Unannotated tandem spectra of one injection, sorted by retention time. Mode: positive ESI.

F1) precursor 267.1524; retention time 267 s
Peak m/z, Intensity
121.1007, 12
125.1247, 8
149.0167, 12
150.0649, 9
160.9892, 15
183.0816, 11
191.0609, 10
191.1010, 8
201.1368, 12
205.1741, 11
240.1955, 10
245.0822, 9
249.1139, 8
249.1516, 24
251.1968, 12
253.0957, 13
259.1093, 12
267.1510, 100

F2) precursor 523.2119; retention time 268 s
Peak m/z, Intensity
121.0166, 43
123.0400, 48
201.1261, 88
261.1018, 57
297.2223, 41
321.9323, 47
337.1005, 72
343.1701, 52
368.2165, 45
383.1942, 51
403.1695, 62
454.8967, 55
463.1915, 100
465.1860, 59
520.2513, 66
520.2869, 84
521.2700, 87
521.3320, 81

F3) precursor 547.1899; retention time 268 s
Peak m/z, Intensity
185.0688, 3
233.0578, 9
233.0798, 17
234.0703, 5
239.1661, 3
275.0828, 3
277.1651, 4
281.1647, 4
335.1696, 4
335.1996, 3
337.1039, 100
338.0193, 5
338.1045, 28
360.9030, 4
462.1762, 4
545.2319, 4
545.3281, 4
545.3719, 3

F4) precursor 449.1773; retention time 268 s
Peak m/z, Intensity
115.0790, 4
132.0940, 4
165.0795, 5
178.0739, 6
186.0827, 4
235.0720, 5
240.1306, 5
263.1217, 5
278.1831, 4
333.0595, 4
335.1350, 5
351.2094, 7
397.1869, 6
413.2509, 5
433.2479, 7
447.2309, 9
447.2767, 7
449.1772, 100

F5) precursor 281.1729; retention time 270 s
Peak m/z, Intensity
99.0409, 76
105.0353, 48
119.0875, 60
143.1013, 48
152.1165, 53
155.0867, 53
167.0314, 53
178.1453, 61
193.1081, 51
198.1353, 56
209.2028, 69
221.1039, 58
239.0962, 64
239.1879, 52
263.1689, 80
265.1368, 60
265.2377, 100
279.1569, 87

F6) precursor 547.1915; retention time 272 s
Peak m/z, Intensity
141.0963, 3
233.0028, 4
233.0765, 13
234.0800, 3
261.1095, 6
289.0772, 4
293.2185, 3
309.2052, 4
321.1699, 3
337.0530, 12
337.1033, 100
337.1937, 3
338.1072, 14
339.1144, 3
365.1932, 3
492.2986, 3
545.3080, 4
547.1995, 3

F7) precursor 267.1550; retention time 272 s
Peak m/z, Intensity
153.1220, 13
159.1127, 7
165.0712, 11
181.1143, 6
186.0677, 8
208.1445, 6
211.1271, 10
233.1484, 11
247.0776, 11
249.1528, 13
249.1786, 9
249.2392, 6
251.1492, 7
251.2010, 16
265.1276, 9
265.1972, 11
267.1553, 100

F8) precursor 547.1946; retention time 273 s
Peak m/z, Intensity
135.0435, 3
177.0824, 3
232.9931, 3
233.0786, 16
243.1718, 3
273.1174, 3
309.1602, 3
316.1860, 3
337.1014, 100
338.1027, 23
339.0979, 3
369.1975, 3
371.0953, 3
389.0680, 3
389.1702, 3
459.1866, 3
545.2808, 4
545.3315, 3

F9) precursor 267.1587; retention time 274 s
Peak m/z, Intensity
117.0919, 43
119.0734, 16
139.1054, 21
153.1235, 39
167.0951, 29
205.1986, 31
209.1093, 22
209.1492, 26
223.2055, 40
233.1952, 24
243.0671, 28
248.1182, 45
248.1967, 38
250.0983, 29
251.2017, 100
265.0899, 23

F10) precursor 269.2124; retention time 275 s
Peak m/z, Intensity
137.0960, 27
137.1208, 23
143.0699, 17
143.1115, 20
166.0970, 25
169.1241, 29
171.1137, 26
173.0972, 20
175.1092, 19
191.1098, 26
203.1277, 21
215.0121, 20
249.1275, 23
251.1349, 20
251.1829, 100
252.2021, 29
267.2213, 19
269.2144, 68

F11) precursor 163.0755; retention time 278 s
Peak m/z, Intensity
104.9956, 7
105.0227, 10
105.0360, 16
107.0666, 7
163.0721, 100

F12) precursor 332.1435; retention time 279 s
Peak m/z, Intensity
86.0700, 9
97.0993, 8
128.0472, 7
149.0602, 100
165.0531, 53
195.0935, 11
215.0823, 8
257.1899, 7
263.0728, 7
277.2162, 8
279.1898, 8
279.2337, 7
280.2218, 7
295.1876, 8
295.2256, 13
313.2230, 7
315.1237, 7
315.1644, 7

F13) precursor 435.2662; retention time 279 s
Peak m/z, Intensity
105.0164, 4
124.0648, 4
182.0948, 4
183.0911, 5
205.0687, 4
209.0767, 4
227.1374, 4
232.1144, 4
245.0723, 5
245.1379, 8
249.1142, 5
375.2139, 5
381.0596, 5
382.1902, 4
416.3153, 4
433.2167, 14
433.2553, 23
435.2695, 100

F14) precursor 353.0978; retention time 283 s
Peak m/z, Intensity
181.1194, 17
184.1393, 12
197.0696, 12
209.1607, 12
214.0586, 19
225.0737, 18
225.0961, 14
233.0384, 15
248.0650, 12
253.1256, 14
276.2264, 17
301.0615, 12
316.2095, 18
318.2079, 12
333.1935, 24
351.1830, 60
351.2127, 100
351.3005, 21

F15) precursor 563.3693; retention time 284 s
Peak m/z, Intensity
203.1449, 6
219.1027, 6
227.1232, 18
233.0719, 7
245.0659, 6
245.1470, 8
261.1107, 6
337.0849, 6
337.1146, 7
338.1060, 6
353.0943, 13
371.1651, 7
397.2245, 9
449.2312, 7
543.2595, 6
561.2784, 11
561.3322, 22
563.3694, 100

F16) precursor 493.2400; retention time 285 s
Peak m/z, Intensity
167.0690, 4
171.1190, 4
184.0939, 4
223.1402, 4
245.1331, 5
247.0550, 5
249.1006, 4
263.1700, 4
269.1362, 4
282.0967, 4
335.2210, 4
337.0755, 5
337.1057, 4
347.2177, 4
475.2597, 4
491.2452, 14
491.2986, 5
493.2395, 100

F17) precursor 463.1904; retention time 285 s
Peak m/z, Intensity
184.0958, 3
203.1068, 4
233.0792, 5
251.1268, 4
274.1765, 3
274.2018, 3
303.1234, 3
339.1909, 4
347.0183, 3
347.1150, 7
375.0254, 3
401.2461, 4
444.2330, 3
461.1872, 4
461.2468, 5
461.2911, 6
461.3386, 4
463.1914, 100

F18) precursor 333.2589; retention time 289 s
Peak m/z, Intensity
95.0882, 12
149.0274, 15
149.0576, 100
150.0615, 22
150.0981, 9
187.1324, 33
215.0127, 9
216.1391, 9
219.0332, 10
237.0460, 9
246.1222, 10
261.2235, 11
265.1605, 10
279.2313, 36
280.2334, 12
295.2128, 13
295.2339, 14
297.2344, 33

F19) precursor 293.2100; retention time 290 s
Peak m/z, Intensity
91.0357, 13
91.0565, 8
95.0455, 11
95.0819, 9
121.1000, 22
123.0851, 9
125.0947, 14
135.0948, 10
145.1033, 10
155.1472, 9
173.1363, 9
177.1289, 15
225.1461, 10
255.1581, 10
275.1874, 21
275.2051, 22
276.2079, 12
293.2063, 100

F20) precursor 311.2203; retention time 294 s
Peak m/z, Intensity
99.0824, 25
105.0354, 23
111.0798, 21
127.1074, 16
149.0606, 37
175.1010, 40
191.0118, 20
223.1561, 17
245.1175, 16
275.1384, 33
275.1991, 46
293.1703, 27
293.1794, 32
294.2011, 19
295.2209, 24
309.1605, 36
309.1912, 31
311.2170, 100

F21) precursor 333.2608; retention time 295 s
Peak m/z, Intensity
91.0569, 14
99.0826, 14
113.0863, 14
121.1016, 14
149.0582, 100
150.0671, 27
151.1028, 18
153.0949, 14
167.1067, 15
173.1188, 19
175.1099, 14
197.1460, 14
233.2309, 14
279.2350, 37
280.2359, 15
297.2407, 14
313.2209, 14
315.1258, 17

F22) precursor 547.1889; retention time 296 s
Peak m/z, Intensity
97.0453, 4
107.0882, 4
123.0429, 4
135.1181, 4
211.1157, 4
229.8981, 4
233.0440, 9
233.0786, 25
234.0790, 4
261.1146, 5
335.0884, 11
337.0178, 6
337.1046, 100
338.1027, 18
365.1332, 5
527.3094, 4
545.2735, 4
545.3264, 6

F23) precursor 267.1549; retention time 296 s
Peak m/z, Intensity
91.0551, 100
105.0225, 60
109.1271, 31
125.1034, 72
127.0741, 81
131.0883, 75
135.1188, 69
149.1360, 75
165.0849, 37
203.1814, 94
213.1243, 72
221.1150, 34
225.2253, 62
233.1753, 76
247.1939, 63
249.1847, 94
265.1608, 53
265.2214, 52

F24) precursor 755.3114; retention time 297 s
Peak m/z, Intensity
169.0634, 5
171.1146, 6
195.1224, 7
205.1028, 7
210.1392, 5
233.1222, 5
239.1367, 5
253.1350, 4
253.1558, 4
254.1621, 6
273.1510, 5
455.1991, 10
515.2225, 12
575.2338, 11
635.2568, 17
695.2821, 27
696.2736, 12
755.3071, 100

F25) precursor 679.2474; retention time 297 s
Peak m/z, Intensity
169.0479, 2
257.1572, 2
337.0304, 5
337.1042, 51
337.2306, 2
338.1011, 5
339.0889, 2
339.2187, 2
351.1925, 3
365.1355, 100
365.1930, 2
366.0722, 2
366.1365, 25
367.1360, 4
473.2768, 2
676.3593, 2
677.3168, 2
677.3778, 2

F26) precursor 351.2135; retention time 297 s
Peak m/z, Intensity
149.0399, 6
149.0605, 4
151.0866, 8
153.0902, 4
155.0860, 5
183.0489, 5
223.0688, 5
235.1586, 9
237.0574, 5
261.2111, 6
277.2022, 6
278.2318, 6
291.1975, 6
333.2140, 8
345.1873, 6
349.1012, 8
349.1955, 35
351.2145, 100

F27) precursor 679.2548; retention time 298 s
Peak m/z, Intensity
301.0677, 2
333.1953, 2
335.2122, 4
337.1039, 48
338.0437, 2
338.1085, 8
339.1118, 3
339.1913, 2
351.1646, 2
351.2126, 4
365.0514, 4
365.1362, 100
365.1879, 4
366.1406, 20
367.1430, 5
367.2007, 3
677.3068, 2
677.3450, 2

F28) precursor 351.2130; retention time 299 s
Peak m/z, Intensity
97.0652, 7
101.0558, 6
105.0374, 8
123.0568, 8
151.0969, 9
152.1015, 8
163.0714, 8
172.0983, 9
173.1281, 8
205.1165, 7
219.1507, 7
235.1875, 9
238.1005, 7
266.1722, 9
331.1826, 7
334.1967, 12
349.1852, 14
351.2108, 100

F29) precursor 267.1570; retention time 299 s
Peak m/z, Intensity
93.0321, 84
93.0680, 71
105.0410, 55
105.0684, 84
131.1296, 92
149.0546, 100
155.1373, 89
194.1684, 60
195.1347, 89
209.1122, 67
222.1485, 49
233.1266, 64
238.1740, 68
247.2542, 77
249.1439, 53
251.1627, 64
251.1942, 71
265.2150, 75

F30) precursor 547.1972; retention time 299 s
Peak m/z, Intensity
175.0383, 4
228.1335, 6
233.0813, 12
245.1403, 5
261.1039, 6
306.1703, 7
307.0821, 14
335.1959, 8
335.2230, 10
337.1019, 100
337.1634, 8
338.1052, 24
339.1119, 5
339.1627, 7
407.2066, 6
529.3298, 6
545.2079, 6
545.3092, 9

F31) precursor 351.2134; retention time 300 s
Peak m/z, Intensity
93.0639, 7
97.0698, 8
111.0756, 8
155.1017, 8
171.1093, 7
175.1541, 9
205.1136, 8
211.0560, 8
290.1216, 7
291.2029, 8
316.1908, 7
333.1790, 10
333.2123, 15
334.2644, 8
349.1490, 10
349.1774, 15
349.2370, 9
351.2108, 100

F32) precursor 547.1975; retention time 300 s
Peak m/z, Intensity
127.0788, 4
155.1089, 4
163.0730, 6
233.0786, 27
261.1000, 6
303.1158, 4
307.0951, 11
308.0966, 5
335.1738, 6
335.2054, 5
337.1069, 100
338.0543, 5
338.0961, 23
357.1895, 4
477.2084, 4
529.3312, 5
545.2820, 8
545.3193, 9

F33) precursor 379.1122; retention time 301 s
Peak m/z, Intensity
99.0857, 5
166.0851, 5
167.1412, 4
195.0651, 3
201.1538, 4
206.1560, 4
221.1142, 4
228.1553, 5
232.1363, 4
233.0742, 4
233.1303, 3
264.1527, 4
277.0801, 3
291.1942, 4
331.1941, 3
377.1920, 7
377.2395, 11
379.1158, 100

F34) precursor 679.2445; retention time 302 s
Peak m/z, Intensity
335.1835, 3
335.2194, 5
336.2317, 3
337.0496, 6
337.1044, 49
337.1724, 3
338.0826, 2
338.1142, 13
363.1783, 5
365.0376, 3
365.1340, 100
365.1992, 3
366.0769, 3
366.1400, 23
367.1423, 6
435.2335, 3
677.3581, 2
677.3932, 2

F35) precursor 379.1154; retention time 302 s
Peak m/z, Intensity
95.0696, 6
139.1142, 8
195.1028, 9
223.1679, 8
227.1235, 9
239.1628, 7
244.1613, 7
269.1033, 6
275.2329, 9
307.1157, 10
319.2449, 7
325.1553, 7
363.2117, 7
363.2658, 7
377.1573, 6
377.1952, 12
377.2357, 12
379.1147, 100

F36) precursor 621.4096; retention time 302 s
Peak m/z, Intensity
109.0975, 16
227.1343, 37
229.1389, 17
235.1340, 16
269.1406, 19
293.1709, 24
307.0563, 21
307.0921, 42
308.0934, 28
337.0467, 32
337.1039, 100
338.1087, 38
339.1064, 16
365.1549, 23
419.2503, 19
618.3424, 40
619.3462, 29
619.3799, 35

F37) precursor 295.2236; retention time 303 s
Peak m/z, Intensity
93.0689, 23
96.0897, 29
119.0758, 21
151.1012, 34
165.0480, 19
169.1092, 23
179.1326, 23
181.0886, 23
181.1178, 26
253.1389, 26
253.1763, 19
261.1919, 20
277.2074, 75
278.2196, 37
279.2066, 25
279.2326, 100
293.1601, 21
293.2172, 35

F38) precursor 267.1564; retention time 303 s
Peak m/z, Intensity
95.0846, 81
109.1004, 25
123.0848, 100
189.0393, 38
191.1750, 61
196.0879, 71
215.1300, 60
233.1810, 39
249.0892, 51
249.1815, 59
250.1882, 59
251.1741, 40
263.1292, 61
265.2127, 46

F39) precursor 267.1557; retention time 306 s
Peak m/z, Intensity
95.0892, 8
97.0978, 6
105.0710, 17
109.0999, 9
110.1043, 10
142.0938, 6
151.0937, 12
169.0867, 6
196.1547, 2
209.0827, 9
222.8330, 3
223.1916, 8
249.1337, 9
249.1619, 9
251.2058, 11
267.1579, 100

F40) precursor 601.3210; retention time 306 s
Peak m/z, Intensity
189.1072, 23
227.1231, 79
249.1044, 15
261.0778, 16
261.1100, 37
338.1205, 16
365.1314, 100
366.1432, 19
397.2197, 51
413.2206, 43
415.2172, 18
583.2447, 16
583.3063, 58
584.3094, 34
598.3291, 15
599.3087, 25
599.3960, 17
601.3245, 32

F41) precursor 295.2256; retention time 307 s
Peak m/z, Intensity
108.0922, 19
111.1217, 22
139.0787, 18
139.1144, 19
151.1039, 27
167.1007, 22
168.1500, 18
177.1228, 34
181.0957, 20
221.1170, 20
249.0454, 19
261.2228, 26
275.2035, 30
277.2110, 87
278.2263, 32
279.2275, 100
285.0388, 15
293.1965, 15

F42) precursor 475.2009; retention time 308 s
Peak m/z, Intensity
117.0922, 30
143.1112, 27
149.0609, 26
163.0705, 100
210.1246, 32
233.0837, 79
239.1275, 42
257.0904, 47
263.1814, 26
321.1203, 37
335.2006, 28
355.1554, 41
361.1176, 41
379.1644, 26
401.2545, 30
423.2567, 28
458.2627, 33
469.1474, 28

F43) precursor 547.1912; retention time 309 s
Peak m/z, Intensity
156.0613, 5
163.0805, 5
207.0807, 5
227.1259, 8
233.0804, 16
258.1802, 5
261.1118, 10
311.1307, 5
335.2073, 6
337.0504, 9
337.1012, 100
337.2084, 6
338.1014, 16
338.1256, 15
356.2323, 6
528.2802, 5
545.3093, 16
545.3382, 15

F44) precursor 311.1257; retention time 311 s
Peak m/z, Intensity
95.0510, 10
99.0765, 12
139.0985, 11
151.0741, 11
163.1145, 13
165.0859, 10
183.1149, 17
189.1125, 11
225.0263, 10
231.1798, 17
259.2052, 12
277.2139, 27
291.1906, 11
294.2007, 10
295.2243, 100
309.1783, 10
309.2084, 22
311.1302, 78

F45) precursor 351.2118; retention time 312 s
Peak m/z, Intensity
133.0630, 23
149.0313, 31
149.0593, 24
163.0770, 69
165.1210, 24
174.9208, 24
179.1046, 28
195.0803, 29
205.1187, 24
215.1289, 25
251.1267, 26
279.2386, 30
305.0087, 23
311.1197, 52
319.1769, 23
335.2526, 64
349.1523, 41
349.2017, 100

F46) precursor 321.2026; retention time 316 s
Peak m/z, Intensity
95.0512, 11
105.0652, 11
121.0419, 8
121.0667, 12
136.0510, 10
151.0717, 9
166.0430, 9
167.0862, 12
176.0879, 10
193.0817, 10
257.1959, 9
259.1665, 23
266.0711, 9
287.1557, 9
305.1671, 24
306.1209, 9
315.1498, 9
321.2057, 100

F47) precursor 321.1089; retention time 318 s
Peak m/z, Intensity
91.0519, 13
161.0470, 9
165.0848, 11
168.1115, 10
176.0697, 9
179.1009, 9
197.0073, 8
227.0994, 10
247.0836, 7
247.1558, 8
256.1045, 9
295.1347, 10
303.2243, 9
304.1927, 9
319.1324, 8
319.2265, 10
319.3065, 14
321.1086, 100

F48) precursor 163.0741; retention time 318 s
Peak m/z, Intensity
105.0321, 46
163.0744, 100

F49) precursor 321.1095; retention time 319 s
Peak m/z, Intensity
89.0269, 12
99.0561, 11
121.0680, 12
127.0811, 11
145.0914, 16
151.0685, 17
199.1276, 11
227.0404, 14
269.2143, 13
271.2654, 12
283.2694, 18
285.1416, 15
301.2054, 27
301.2962, 16
303.2321, 11
319.1866, 18
319.2660, 16
321.1114, 100

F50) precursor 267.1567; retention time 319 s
Peak m/z, Intensity
169.1593, 83
197.0185, 22
205.1841, 64
223.1864, 100
249.1255, 57
249.2347, 36
251.1503, 45
265.1775, 80

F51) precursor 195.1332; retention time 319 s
Peak m/z, Intensity
93.0302, 59
93.0656, 69
95.0839, 90
107.0884, 66
110.1080, 65
121.0657, 54
135.0439, 51
149.1258, 60
159.1149, 65
177.1301, 100

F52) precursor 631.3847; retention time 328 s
Peak m/z, Intensity
149.0598, 100
150.0620, 5
245.2279, 2
263.2376, 5
279.2247, 2
281.2451, 27
282.2475, 5
299.2596, 29
300.2622, 5
315.0338, 2
315.1218, 12
316.1239, 3
317.1313, 4
317.2142, 3
317.2616, 8
337.1043, 10
629.3476, 3
631.3931, 3

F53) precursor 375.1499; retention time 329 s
Peak m/z, Intensity
93.0573, 11
105.0256, 16
129.0940, 11
149.0254, 24
149.0586, 100
150.0547, 12
164.1012, 8
249.1494, 8
262.2150, 9
277.1726, 15
279.2173, 10
309.1788, 10
309.2307, 10
315.1132, 10
335.1567, 8
357.0952, 10
357.2498, 8
373.1778, 13

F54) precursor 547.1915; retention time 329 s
Peak m/z, Intensity
142.0629, 3
190.0779, 3
233.0759, 16
235.1399, 2
257.1985, 3
285.0479, 3
291.0810, 3
299.2477, 3
336.9756, 2
337.1044, 100
338.0498, 3
338.1090, 13
340.1563, 3
373.1725, 3
407.2218, 3
467.2821, 3
491.3704, 3
545.3243, 4

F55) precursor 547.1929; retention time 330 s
Peak m/z, Intensity
105.0411, 2
165.0173, 2
233.0493, 5
233.0815, 12
234.0614, 3
306.1581, 2
307.1170, 2
337.1009, 100
338.0653, 5
338.1039, 13
351.2194, 2
360.2333, 2
388.2553, 2
530.3253, 2
545.1335, 2
545.1711, 3
545.3160, 8
545.3520, 8

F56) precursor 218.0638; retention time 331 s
Peak m/z, Intensity
105.0036, 14
105.0330, 100
106.0360, 34
118.0929, 6
160.9870, 13
161.1303, 25
172.1128, 14
179.0016, 32
197.0021, 17
201.1472, 21
215.0197, 76

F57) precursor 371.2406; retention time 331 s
Peak m/z, Intensity
91.0495, 6
93.0696, 7
97.1027, 6
109.1005, 6
112.0861, 6
121.0734, 7
123.1201, 6
127.0823, 6
165.0431, 6
165.0940, 8
165.1713, 6
171.1034, 6
189.1094, 9
190.1119, 7
267.1635, 6
369.2221, 8
369.2556, 27
371.2430, 100

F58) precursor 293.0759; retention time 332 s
Peak m/z, Intensity
83.0879, 6
126.0595, 5
149.0491, 5
149.0948, 5
161.1245, 5
163.0927, 4
163.1136, 6
165.1229, 5
169.1017, 5
175.1084, 5
187.1113, 6
237.1472, 4
257.1533, 7
265.0072, 5
277.2058, 16
291.1811, 8
291.2367, 6
293.0779, 100

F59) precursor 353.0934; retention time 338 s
Peak m/z, Intensity
107.0716, 21
109.0960, 26
135.1164, 33
161.1289, 25
211.0922, 23
219.2137, 29
233.0801, 74
239.1056, 22
253.1450, 26
261.1994, 27
275.1945, 24
313.1881, 27
318.2020, 24
331.1703, 32
331.3132, 36
351.1804, 26
351.2166, 100
351.2497, 55

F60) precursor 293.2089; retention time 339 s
Peak m/z, Intensity
95.0449, 3
99.0445, 3
123.1208, 2
137.1128, 2
141.1269, 2
159.0968, 3
164.0258, 3
165.1321, 4
175.1141, 4
247.2221, 2
253.1042, 3
253.1456, 3
274.2496, 2
275.1954, 2
277.2104, 5
291.1290, 4
291.1823, 12
293.2065, 100

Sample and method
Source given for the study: environmental samples
Acquired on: maXis
Run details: material: soil swab near human cadaver; setting: semi-arid steppe facility; treatment: cadaver decomposition; method: reverse phase C18, positive ESI, maXis II
Title: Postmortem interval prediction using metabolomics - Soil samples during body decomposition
